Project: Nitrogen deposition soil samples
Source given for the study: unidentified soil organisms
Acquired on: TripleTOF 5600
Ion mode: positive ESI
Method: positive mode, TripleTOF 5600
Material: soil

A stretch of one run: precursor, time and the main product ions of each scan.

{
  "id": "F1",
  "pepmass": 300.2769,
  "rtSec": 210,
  "data": [[300.275,56],[263.752,7],[263.733,13],[261.183,10],[235.165,20],[209.149,39],[179.099,6],[165.063,6],[140.142,51],[139.083,4],[139.073,4],[134.071,3],[133.085,5],[127.067,8],[108.087,3],[89.059,8],[87.045,1],[84.081,3],[81.072,10],[79.054,1],[58.067,100],[45.037,2]]
}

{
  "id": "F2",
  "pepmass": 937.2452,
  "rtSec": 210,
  "data": [[937.245,100],[891.263,11],[891.230,13],[863.249,16],[785.176,3],[739.188,1],[453.159,2],[451.109,2],[359.088,1]]
}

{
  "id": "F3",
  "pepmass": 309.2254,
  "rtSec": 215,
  "data": [[291.119,26],[247.094,12],[211.059,56],[188.967,85],[188.911,32],[182.082,21],[179.049,31],[176.117,31],[156.074,29],[149.095,9],[120.072,17],[117.095,100],[102.064,35],[101.062,23],[88.052,22],[84.962,71],[69.036,83],[60.056,18],[59.053,92],[56.968,12],[43.022,10]]
}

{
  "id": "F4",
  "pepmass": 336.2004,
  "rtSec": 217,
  "data": [[336.199,20],[130.162,14],[100.964,8],[84.964,5],[69.037,10],[46.069,100]]
}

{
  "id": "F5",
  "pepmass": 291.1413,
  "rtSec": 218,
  "data": [[274.221,13],[246.221,18],[245.105,100],[201.075,33],[157.051,19],[131.039,9],[119.077,13],[113.025,23],[111.012,27],[101.065,8],[101.059,47],[87.044,25],[82.980,4],[69.035,64],[59.053,36],[45.036,16],[43.019,13],[40.973,2]]
}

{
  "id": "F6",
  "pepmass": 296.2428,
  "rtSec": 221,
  "data": [[251.189,39],[195.133,5],[177.112,5],[145.123,6],[133.087,2],[89.061,14],[46.068,100],[45.040,5]]
}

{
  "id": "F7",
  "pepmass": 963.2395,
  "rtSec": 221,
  "data": [[963.232,100],[465.136,21],[453.115,8],[359.096,20],[345.085,2],[215.066,2],[199.082,2]]
}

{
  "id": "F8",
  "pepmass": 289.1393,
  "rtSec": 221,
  "data": [[56.967,100]]
}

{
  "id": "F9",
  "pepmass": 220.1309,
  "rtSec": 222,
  "data": [[220.133,74],[186.116,11],[135.943,5],[118.944,50],[117.936,61],[116.927,18],[100.931,100],[91.052,8],[89.942,8],[72.940,11],[71.932,11],[56.947,9],[55.940,16]]
}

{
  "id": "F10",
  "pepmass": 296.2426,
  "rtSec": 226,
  "data": [[251.187,39],[195.122,3],[149.021,9],[145.113,3],[133.089,7],[133.078,1],[101.097,3],[89.062,13],[87.041,3],[73.067,2],[73.028,2],[65.038,1],[46.068,100],[45.038,9]]
}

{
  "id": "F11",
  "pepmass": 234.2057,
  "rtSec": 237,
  "data": [[234.209,83],[217.110,18],[186.185,100],[173.078,38],[155.079,8],[122.083,7],[118.092,4],[111.044,17],[89.062,4],[88.075,38],[83.050,14],[72.940,9],[71.093,7],[55.936,2],[55.055,5],[45.036,7],[43.057,3],[41.044,9]]
}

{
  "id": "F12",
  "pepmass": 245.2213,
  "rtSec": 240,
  "data": [[200.164,5],[185.945,9],[183.139,5],[155.005,11],[144.010,4],[128.953,14],[128.945,9],[116.966,17],[115.041,5],[113.963,100],[110.974,6],[102.948,11],[95.087,11],[89.942,5],[87.045,15],[84.961,6],[81.070,4],[72.938,79],[67.053,7],[55.936,7],[55.059,5],[46.069,31]]
}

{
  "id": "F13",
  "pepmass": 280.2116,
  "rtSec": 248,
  "data": [[202.051,3],[150.026,90],[149.024,100],[135.951,2],[133.103,2],[130.981,2],[125.096,2],[122.031,9],[121.037,4],[121.031,7],[117.936,4],[100.931,2],[94.035,3],[93.033,5],[84.963,3],[73.033,2],[65.040,4],[57.073,4],[56.967,2],[55.937,2],[46.068,46],[41.042,2]]
}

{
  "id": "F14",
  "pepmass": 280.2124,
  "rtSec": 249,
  "data": [[153.014,2],[150.026,76],[149.022,100],[122.033,6],[121.030,11],[117.935,4],[101.064,3],[94.037,2],[93.033,10],[91.060,4],[74.098,1],[66.051,1],[65.041,7],[57.072,6],[46.068,47]]
}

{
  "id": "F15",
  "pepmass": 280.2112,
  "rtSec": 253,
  "data": [[150.027,100],[149.023,92],[147.046,3],[122.047,2],[122.032,2],[121.030,12],[94.035,1],[93.034,5],[66.043,2],[65.040,6],[58.077,4],[57.072,6],[46.068,28],[45.037,3]]
}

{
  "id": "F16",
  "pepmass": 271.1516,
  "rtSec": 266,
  "data": [[271.150,100],[236.165,3],[235.169,3],[225.086,13],[179.081,5],[179.068,2],[175.112,1],[159.120,1],[133.100,4],[121.099,4],[105.071,8],[105.064,3],[97.965,1],[95.089,10],[84.960,1],[82.077,3],[81.074,2],[80.052,5],[79.055,1],[67.056,1],[56.966,1],[43.058,2]]
}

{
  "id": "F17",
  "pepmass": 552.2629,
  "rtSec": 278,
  "data": [[535.231,36],[517.276,83],[517.231,30],[499.289,22],[481.306,5],[449.193,100],[431.205,45],[363.168,28],[345.165,9],[345.149,40],[341.123,13],[309.113,13],[291.104,17],[259.115,68],[241.107,11],[241.098,8],[209.154,10],[173.080,29],[155.070,81],[95.086,2],[87.045,28],[69.035,85]]
}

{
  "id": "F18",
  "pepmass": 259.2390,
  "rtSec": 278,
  "data": [[214.179,71],[174.048,6],[161.130,62],[137.130,17],[129.057,6],[121.107,16],[119.084,24],[111.043,38],[109.106,10],[99.076,10],[95.087,40],[84.961,27],[81.070,4],[67.058,12],[46.075,16],[46.068,100]]
}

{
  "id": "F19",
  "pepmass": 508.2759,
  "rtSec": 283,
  "data": [[508.275,100],[473.261,17],[155.071,30],[69.036,15],[46.072,5],[46.067,15]]
}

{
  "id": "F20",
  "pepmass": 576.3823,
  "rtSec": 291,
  "data": [[477.319,24],[463.312,80],[463.294,32],[350.223,10],[346.218,69],[318.230,20],[251.150,100],[246.238,17],[223.157,100],[213.159,11],[178.141,20],[110.072,49],[86.100,21]]
}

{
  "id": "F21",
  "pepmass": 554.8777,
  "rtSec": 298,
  "data": [[546.359,89],[397.285,25],[183.103,34],[157.138,95],[86.098,100],[84.081,12],[72.085,43]]
}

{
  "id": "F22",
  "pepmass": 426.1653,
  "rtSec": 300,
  "data": [[333.165,16],[279.214,7],[186.096,67],[160.082,22],[160.073,100],[159.120,5],[155.065,37],[154.071,21],[101.060,17],[77.043,4],[59.051,13]]
}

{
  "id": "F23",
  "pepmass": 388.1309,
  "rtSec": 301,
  "data": [[371.103,19],[361.116,70],[355.070,24],[346.105,14],[346.083,7],[345.119,100],[332.186,18],[331.072,26],[330.096,82],[328.086,10],[315.068,44],[303.073,20],[302.103,17],[300.101,7],[287.083,26],[267.003,13],[266.988,9],[259.090,9],[248.135,12],[129.057,7],[73.050,8],[60.080,3]]
}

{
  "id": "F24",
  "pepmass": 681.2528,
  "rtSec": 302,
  "data": [[351.096,12],[294.159,3],[293.221,5],[293.149,5],[293.133,3],[249.075,12],[209.085,22],[193.086,40],[192.076,13],[191.071,4],[179.069,57],[177.050,6],[163.034,8],[161.056,22],[147.044,100],[133.061,4],[119.047,6],[105.070,3]]
}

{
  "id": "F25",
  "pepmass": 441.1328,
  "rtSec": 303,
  "data": [[441.132,53],[397.143,100],[395.116,8],[349.129,9],[349.111,11],[348.117,20],[334.102,7],[327.060,7],[295.226,20],[295.076,10],[218.053,3]]
}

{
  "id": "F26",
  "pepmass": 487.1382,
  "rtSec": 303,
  "data": [[441.128,100],[397.145,52],[397.130,15],[385.133,8],[352.147,5],[349.120,30],[348.123,4],[339.122,5],[323.099,5],[309.114,6],[295.226,1],[295.071,4],[275.075,1],[261.093,6],[177.066,2],[137.060,5]]
}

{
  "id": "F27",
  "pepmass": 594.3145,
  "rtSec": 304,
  "data": [[594.320,100],[549.254,17],[457.197,12],[457.181,4],[377.186,11],[357.079,7],[345.148,14],[291.146,9],[119.081,2],[69.036,6],[46.070,6]]
}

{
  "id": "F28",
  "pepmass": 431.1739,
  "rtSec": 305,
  "data": [[413.258,14],[385.190,17],[350.198,9],[329.102,66],[297.079,100],[282.113,11],[279.074,13],[269.082,11],[253.052,11],[251.061,11],[241.088,10],[238.112,10],[226.060,19],[224.094,10],[210.091,10],[205.055,12],[180.057,9],[177.049,9],[153.073,13],[151.039,39],[149.064,9],[121.067,15]]
}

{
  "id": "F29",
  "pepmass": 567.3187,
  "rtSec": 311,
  "data": [[545.804,100],[545.304,11],[523.807,33],[514.294,22],[473.267,62],[437.268,75],[369.154,9],[324.186,9],[72.084,12],[70.068,4]]
}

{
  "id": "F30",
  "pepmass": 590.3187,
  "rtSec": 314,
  "data": [[590.324,31],[477.309,100],[449.333,18],[364.236,38],[346.238,21],[346.209,21],[319.218,23],[301.204,5],[251.150,29],[223.155,45],[178.137,8],[154.163,4],[110.073,27],[86.100,15]]
}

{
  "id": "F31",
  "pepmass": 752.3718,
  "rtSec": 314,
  "data": [[752.368,100],[241.104,18],[155.070,8],[46.069,5]]
}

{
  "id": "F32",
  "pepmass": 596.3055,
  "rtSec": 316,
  "data": [[561.255,43],[441.178,85],[339.122,8],[317.135,100],[307.098,31],[215.070,26],[179.070,6],[162.069,11],[161.058,23],[147.043,5]]
}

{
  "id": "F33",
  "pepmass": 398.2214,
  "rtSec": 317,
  "data": [[398.225,16],[352.210,16],[350.198,3],[334.203,100],[332.194,21],[316.218,5],[316.210,11],[236.100,10],[80.050,1]]
}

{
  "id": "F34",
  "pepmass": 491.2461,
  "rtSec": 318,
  "data": [[491.239,37],[445.125,2],[369.113,6],[245.117,100],[240.183,5],[229.119,10],[227.104,7],[209.097,9],[199.119,15],[183.114,6],[181.100,4],[175.113,5],[173.096,16],[171.077,6],[166.075,1],[123.084,5],[105.072,1],[91.055,5],[81.072,4]]
}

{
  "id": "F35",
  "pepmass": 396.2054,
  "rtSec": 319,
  "data": [[332.186,100],[314.190,13],[264.128,29],[206.092,10],[101.059,4]]
}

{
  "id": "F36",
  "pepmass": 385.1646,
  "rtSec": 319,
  "data": [[385.161,100],[316.105,23],[289.103,22],[245.097,36],[231.105,23],[211.061,10],[205.088,9],[167.076,4],[74.095,14],[67.054,8]]
}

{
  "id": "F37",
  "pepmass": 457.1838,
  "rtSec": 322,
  "data": [[439.277,26],[411.146,17],[393.243,48],[355.125,15],[355.107,31],[349.166,46],[327.125,29],[323.100,15],[306.094,28],[279.125,41],[231.075,74],[231.061,25],[199.050,34],[179.063,33],[175.079,11],[153.018,40],[151.047,20],[151.036,100],[137.066,10],[115.057,17],[105.073,33],[85.066,15]]
}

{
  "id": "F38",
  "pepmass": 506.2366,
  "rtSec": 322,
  "data": [[471.293,25],[453.310,6],[355.113,89],[323.106,28],[323.091,100],[295.099,20],[279.160,29],[277.085,14],[231.065,24],[219.172,4],[213.057,17],[205.163,16],[195.035,24],[193.090,16],[189.161,16],[187.147,4],[162.065,7],[161.060,14],[119.084,9],[116.967,14],[115.074,9],[105.068,6]]
}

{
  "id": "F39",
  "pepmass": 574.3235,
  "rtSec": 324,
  "data": [[574.316,100],[566.307,11],[565.814,51],[553.335,8],[552.815,23],[389.183,2],[376.258,18],[376.246,6],[302.181,8],[292.206,2],[275.178,18],[209.130,5],[70.069,3]]
}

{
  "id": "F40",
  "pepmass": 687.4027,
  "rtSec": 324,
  "data": [[409.159,100],[393.286,7],[376.260,18],[376.247,20],[312.259,9],[185.165,5]]
}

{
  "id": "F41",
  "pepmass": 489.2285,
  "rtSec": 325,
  "data": [[489.225,11],[443.107,3],[369.172,3],[249.112,14],[248.986,1],[203.110,2],[157.102,3],[143.088,2],[129.056,2],[121.068,3],[119.050,12],[111.046,3],[105.071,100],[103.055,2],[93.071,2],[91.055,2],[85.028,2],[83.050,3],[80.051,3],[79.055,2],[77.040,2],[69.035,2]]
}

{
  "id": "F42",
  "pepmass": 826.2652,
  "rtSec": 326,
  "data": [[826.268,28],[796.273,3],[706.216,3],[706.198,4],[556.148,3],[544.156,2],[484.113,1],[466.094,1],[451.358,2],[442.099,3],[440.188,3],[440.095,13],[417.134,8],[410.081,8],[409.163,100],[387.185,6],[380.049,6],[338.057,5],[322.061,5],[274.024,2],[234.001,5],[105.070,2]]
}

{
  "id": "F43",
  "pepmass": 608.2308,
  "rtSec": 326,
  "data": [[545.085,13],[443.092,59],[442.093,12],[415.144,34],[409.155,17],[387.187,33],[387.179,11],[355.110,74],[349.035,81],[323.051,23],[295.080,77],[278.015,19],[277.145,42],[235.051,67],[204.997,16],[202.980,12],[176.981,22],[175.036,20],[175.023,100],[121.064,48],[105.071,59],[69.033,15]]
}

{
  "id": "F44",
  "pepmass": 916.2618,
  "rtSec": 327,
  "data": [[870.235,8],[834.311,5],[826.265,100],[706.211,12],[646.173,8],[560.152,8],[533.131,4],[530.308,4],[530.175,9],[530.085,5],[442.107,5],[440.106,7],[440.085,10],[410.162,7],[410.076,11],[410.023,6],[409.162,20],[380.054,8],[320.034,5],[260.010,4],[259.991,6],[233.997,4]]
}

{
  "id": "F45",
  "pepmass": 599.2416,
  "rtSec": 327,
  "data": [[497.150,16],[426.127,10],[425.125,20],[425.106,5],[419.099,9],[406.654,29],[406.152,80],[377.090,17],[346.120,93],[305.072,19],[286.094,100],[257.036,16],[226.067,51],[217.062,5],[213.066,6],[213.004,6],[204.053,8],[185.010,10],[166.037,27],[144.025,14],[121.065,6],[105.070,42]]
}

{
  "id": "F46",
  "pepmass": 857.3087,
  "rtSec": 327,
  "data": [[857.298,8],[811.299,14],[472.148,1],[471.133,100],[425.129,18],[351.075,1],[185.013,2]]
}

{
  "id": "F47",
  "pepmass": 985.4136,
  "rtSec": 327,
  "data": [[792.824,4],[792.337,2],[792.303,4],[599.760,5],[599.736,15],[599.241,56],[599.202,3],[471.135,5],[409.165,4],[406.654,10],[406.150,100],[346.126,30],[286.097,18],[226.071,4],[105.072,2]]
}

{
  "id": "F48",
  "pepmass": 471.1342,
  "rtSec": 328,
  "data": [[471.133,100],[443.145,4],[425.127,75],[369.150,4],[351.074,11],[305.070,6],[275.054,3],[263.059,10],[245.046,14],[231.030,3],[219.032,6],[215.036,4],[203.041,6],[185.011,23],[161.031,2],[136.991,5],[124.991,45],[110.976,3],[105.069,3],[98.976,20],[94.981,4],[84.958,3]]
}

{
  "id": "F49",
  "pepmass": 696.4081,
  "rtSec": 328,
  "data": [[409.166,2],[310.269,3],[310.240,70],[293.215,14],[292.226,100],[275.202,27],[274.216,2],[257.183,3],[208.170,3],[197.152,3],[191.143,8],[137.096,5],[133.101,1]]
}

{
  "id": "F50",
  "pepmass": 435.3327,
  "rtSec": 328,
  "data": [[435.329,8],[376.261,100],[302.183,19],[293.191,17],[209.125,1],[148.066,3],[122.079,1],[105.072,9],[60.083,1]]
}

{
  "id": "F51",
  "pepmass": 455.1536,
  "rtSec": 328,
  "data": [[455.155,48],[376.260,100],[335.102,74],[302.180,12],[292.214,8],[275.176,7],[259.078,12],[233.076,3],[215.040,47],[201.074,4],[179.022,7],[171.016,4],[169.035,7],[167.016,3],[153.004,8],[139.023,8],[129.005,9],[105.071,9],[101.010,4],[94.995,6],[80.051,15],[69.047,7]]
}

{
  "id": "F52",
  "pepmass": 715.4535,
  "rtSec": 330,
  "data": [[404.204,40],[388.183,12],[387.181,62],[312.273,14],[312.255,31],[312.239,7],[294.244,100],[277.228,10],[277.215,16],[276.234,23],[202.145,31],[202.128,8],[185.120,3],[183.143,11],[170.120,18],[147.066,10],[105.070,23]]
}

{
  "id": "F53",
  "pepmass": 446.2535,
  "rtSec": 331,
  "data": [[446.254,91],[387.185,49],[267.126,11],[224.101,5],[129.060,17],[121.067,11],[105.069,100],[93.071,6],[79.058,3],[69.037,3],[60.083,74]]
}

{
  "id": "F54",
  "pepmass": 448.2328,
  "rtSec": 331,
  "data": [[387.179,81],[281.103,3],[267.129,17],[136.110,2],[129.054,5],[122.095,7],[121.064,51],[105.071,100],[93.071,19],[85.031,4]]
}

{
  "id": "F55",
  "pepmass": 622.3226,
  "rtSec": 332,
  "data": [[485.216,74],[384.146,6],[383.173,8],[383.150,100],[353.103,6],[351.123,11],[336.084,3],[327.009,25],[293.208,4],[263.102,7],[229.080,2]]
}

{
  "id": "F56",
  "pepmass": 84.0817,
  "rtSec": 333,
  "data": [[68.049,2],[57.936,1],[53.006,2],[43.057,17],[42.037,100],[41.042,25]]
}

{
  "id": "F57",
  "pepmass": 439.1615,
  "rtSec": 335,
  "data": [[331.154,4],[331.136,7],[184.073,9],[173.083,54],[160.073,100],[158.059,14],[145.049,8],[130.064,3]]
}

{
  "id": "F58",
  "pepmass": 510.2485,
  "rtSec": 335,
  "data": [[510.256,100],[343.148,18],[325.149,26],[196.040,4],[193.085,4],[189.088,13],[181.083,32],[173.081,12],[163.076,38],[159.078,24],[147.078,29],[145.066,51],[135.083,11],[133.066,62],[121.067,14],[119.048,28],[117.067,17],[107.050,68],[105.069,13],[91.064,12]]
}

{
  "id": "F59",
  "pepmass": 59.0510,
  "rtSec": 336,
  "data": [[59.053,12],[44.030,6],[43.021,100],[42.013,9],[41.045,8]]
}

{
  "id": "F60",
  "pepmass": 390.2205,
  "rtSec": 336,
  "data": [[373.182,100],[357.059,23],[268.991,31],[181.081,17],[173.078,33],[165.085,5],[163.081,11],[155.068,31],[147.079,15],[133.064,55],[121.066,18],[111.043,24],[107.045,4],[105.068,47],[80.049,11]]
}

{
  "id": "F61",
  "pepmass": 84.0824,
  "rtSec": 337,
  "data": [[57.937,8],[43.056,18],[42.037,100],[41.042,25]]
}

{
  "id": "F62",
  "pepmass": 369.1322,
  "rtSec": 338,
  "data": [[369.134,100],[341.140,14],[313.164,13],[313.140,31],[313.066,18],[285.086,13],[285.078,66],[270.055,9],[257.086,3],[245.078,12],[206.075,3],[205.045,5],[187.109,5],[147.117,7],[123.043,8],[86.098,7],[69.073,5],[68.998,3]]
}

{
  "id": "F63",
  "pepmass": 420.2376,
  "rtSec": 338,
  "data": [[420.244,54],[403.160,5],[283.110,13],[277.118,9],[265.114,51],[163.073,23],[147.105,3],[147.079,47],[145.064,13],[137.059,3],[133.068,30],[119.049,100],[107.054,8],[91.053,5],[77.041,2],[73.064,16],[69.035,9]]
}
